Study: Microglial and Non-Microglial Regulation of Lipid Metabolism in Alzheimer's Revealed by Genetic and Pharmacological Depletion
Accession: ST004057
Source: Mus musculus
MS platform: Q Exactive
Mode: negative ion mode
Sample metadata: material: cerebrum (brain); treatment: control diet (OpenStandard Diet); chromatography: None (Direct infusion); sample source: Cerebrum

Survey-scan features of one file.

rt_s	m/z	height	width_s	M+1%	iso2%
172	787.565	7.1e3	3	-	-
172	780.515	2.1e4	3	-	-
172	812.541	1.7e4	6	-	-
172	660.551	1.7e4	6	-	-
172	957.920	1.5e4	11	-	-
172	758.531	1.4e4	3	-	-
172	711.364	1.3e4	5	-	-
172	806.528	1.2e4	6	-	-
172	826.513	1.2e4	4	-	-
172	609.451	1.1e4	9	-	-
172	673.551	1.0e4	4	-	-
172	588.678	1.0e4	4	-	-
172	581.512	9.9e3	6	-	-
172	883.922	9.8e3	6	-	-
172	825.433	9.7e3	6	-	-
172	772.483	9.6e3	11	-	-
172	600.704	8.8e3	4	-	-
172	601.358	8.8e3	10	-	-
172	770.503	8.5e3	7	-	-
172	587.343	8.1e3	8	-	-
172	570.617	8.0e3	6	-	-
172	854.495	7.7e3	3	-	-
172	952.946	7.2e3	4	-	-
172	615.335	6.2e3	7	-	-
172	823.528	6.0e3	5	-	-
172	820.560	5.5e3	9	-	-
173	782.494	7.7e3	6	-	-
173	834.561	6.2e3	6	-	-
173	741.379	5.3e3	7	-	-
173	558.333	4.4e3	6	-	-
173	788.521	6.9e3	9	-	-
173	586.329	5.3e3	5	-	-
174	749.490	2.0e4	4	-	-
174	803.561	7.4e3	3	-	-
174	774.934	2.3e4	13	-	-
174	874.927	2.1e4	5	-	-
174	760.985	1.4e4	7	-	-
174	822.526	1.3e4	5	-	-
174	827.455	9.2e3	2	-	-
174	578.649	8.8e3	12	-	-
174	779.560	8.7e3	10	-	-
174	561.377	8.5e3	7	-	-
174	723.453	7.5e3	8	-	-
174	601.513	6.9e3	6	-	-
174	620.863	6.4e3	6	-	-
174	744.950	5.6e3	5	-	-
177	880.941	4.9e3	2	-	-
179	893.534	8.7e3	6	-	-
179	585.471	6.4e3	8	-	-
180	859.520	2.3e4	9	-	-
180	780.515	2.3e4	5	-	-
180	924.924	2.2e4	12	-	-
180	926.423	2.2e4	4	-	-
180	890.929	2.2e4	9	-	-
180	617.944	2.1e4	3	-	-
180	760.945	2.1e4	9	-	-
180	805.518	2.0e4	9	-	-
180	816.529	2.0e4	9	-	-
180	983.809	2.0e4	9	70	-
180	610.449	2.0e4	9	-	-
180	974.918	2.0e4	5	-	-
180	773.530	1.9e4	13	-	-
180	874.928	1.9e4	6	-	-
180	585.325	1.9e4	5	-	-
180	840.528	1.9e4	9	-	-
180	567.948	1.8e4	6	-	-
180	743.438	1.7e4	3	-	-
180	751.544	1.7e4	9	-	-
180	891.640	1.6e4	9	-	-
180	910.550	1.6e4	5	-	-
180	879.497	1.5e4	12	-	-
180	907.924	1.5e4	10	-	-
180	742.536	1.5e4	12	-	-
180	736.483	1.4e4	6	-	-
180	859.426	1.4e4	15	-	-
180	750.934	1.4e4	7	-	-
180	697.487	1.4e4	6	49	-
180	684.943	1.4e4	3	-	-
180	739.379	1.4e4	9	-	-
180	959.420	1.3e4	6	-	-
180	812.540	1.3e4	8	-	-
180	818.485	1.3e4	6	-	-
180	656.941	1.2e4	6	-	-
180	683.470	1.2e4	6	-	-
180	623.295	1.2e4	6	-	-
180	735.476	1.2e4	8	-	-
180	752.011	1.2e4	5	-	-
180	657.531	1.1e4	6	-	-
180	920.940	1.1e4	12	-	-
180	674.940	1.1e4	5	-	-
180	862.651	1.1e4	31	-	-
180	797.546	1.1e4	5	-	-
180	817.932	1.1e4	14	-	-
180	760.483	1.0e4	10	-	-
180	773.489	1.0e4	14	-	-
180	887.476	1.0e4	8	-	-
180	739.508	1.0e4	6	-	-
180	560.588	1.0e4	7	-	-
180	993.924	1.0e4	8	-	-
180	586.862	9.2e3	9	-	-
180	609.451	9.2e3	7	-	-
180	826.550	8.2e3	7	102	-
180	582.281	7.9e3	7	-	-
180	957.785	7.4e3	5	-	-
180	906.924	7.2e3	11	-	-
180	853.575	6.8e3	4	-	-
180	746.485	1.9e4	12	-	-
180	776.434	1.9e4	6	-	-
180	748.483	1.8e4	9	-	-
180	909.423	1.6e4	9	-	-
180	760.985	1.6e4	11	-	-
180	840.562	1.6e4	6	-	-
180	710.372	1.5e4	11	-	-
180	743.456	1.4e4	17	-	-
180	658.379	1.3e4	3	-	-
180	778.573	1.3e4	6	-	-
180	836.574	1.2e4	11	-	-
180	798.534	1.2e4	9	-	-
180	896.978	1.2e4	16	-	-
180	937.938	1.2e4	11	-	-
180	814.557	1.2e4	9	-	-
180	982.840	1.1e4	14	-	-
180	794.947	1.1e4	6	-	-
180	692.444	1.1e4	11	-	-
180	779.560	1.0e4	10	-	-
180	834.484	9.7e3	5	-	-
180	864.567	9.7e3	17	-	-
180	658.443	9.6e3	7	-	-
180	754.572	9.3e3	19	-	-
180	729.560	8.9e3	17	-	-
180	868.560	8.7e3	5	-	-
180	727.506	8.3e3	4	-	-
180	573.289	8.1e3	6	-	-
180	801.545	8.0e3	12	-	-
180	730.545	7.6e3	4	-	-
180	986.781	7.6e3	7	-	-
180	789.975	7.3e3	8	-	-
180	871.946	7.2e3	6	-	-
180	802.956	6.7e3	6	-	-
181	734.970	6.1e3	14	-	-
181	748.522	2.3e4	7	-	-
181	976.781	1.5e4	12	-	-
181	674.482	1.4e4	13	-	-
181	627.408	1.3e4	5	-	-
181	806.527	1.2e4	10	80	-
181	785.550	1.2e4	13	-	-
181	738.958	1.1e4	12	-	-
181	860.589	9.6e3	9	-	-
181	773.993	9.2e3	11	-	-
181	775.437	6.9e3	5	-	-
181	838.538	6.6e3	5	-	-
181	867.928	6.2e3	5	-	-
181	593.285	6.2e3	9	-	-
181	861.942	5.9e3	4	-	-
181	759.534	5.6e3	4	-	-
182	726.541	2.1e4	9	-	-
182	906.631	1.9e4	11	67	-
182	720.515	1.8e4	5	-	-
182	957.921	1.7e4	6	-	-
182	807.499	1.6e4	5	-	-
182	738.501	1.5e4	7	-	-
182	886.603	1.5e4	16	52	-
182	780.948	1.4e4	9	-	-
182	850.549	1.4e4	10	-	-
182	817.532	1.3e4	12	-	-
182	751.000	1.2e4	9	-	-
182	659.448	1.1e4	4	-	-
182	653.461	1.1e4	9	-	-
182	765.524	1.1e4	9	-	-
182	571.310	1.0e4	5	-	-
182	802.513	9.7e3	12	-	-
182	772.985	9.3e3	9	-	-
182	925.427	9.3e3	7	-	-
182	794.566	9.0e3	10	-	-
182	862.554	7.0e3	6	-	-
182	700.525	1.3e4	9	-	-
182	774.526	1.1e4	17	-	-
182	804.952	8.7e3	9	-	-
182	745.555	7.9e3	10	-	-
182	601.513	7.5e3	4	-	-
182	723.476	7.1e3	6	96	-
182	595.492	6.3e3	6	-	-
183	660.551	1.8e4	9	-	-
183	805.576	1.7e4	11	-	-
183	943.800	1.4e4	9	-	-
183	809.429	1.1e4	13	-	-
183	749.530	1.1e4	9	-	-
183	825.433	8.5e3	6	-	-
183	768.543	7.4e3	6	-	-
183	602.325	7.2e3	8	-	-
183	970.841	5.6e3	5	-	-
183	744.461	5.0e3	5	-	-
184	806.543	1.2e4	11	-	-
185	792.437	1.3e4	8	-	-
185	685.487	1.2e4	9	-	-
185	601.359	8.5e3	4	-	-
185	598.495	8.0e3	6	-	-
185	777.561	7.8e3	9	-	-
185	588.309	7.2e3	4	-	-
186	778.573	1.3e4	10	-	-
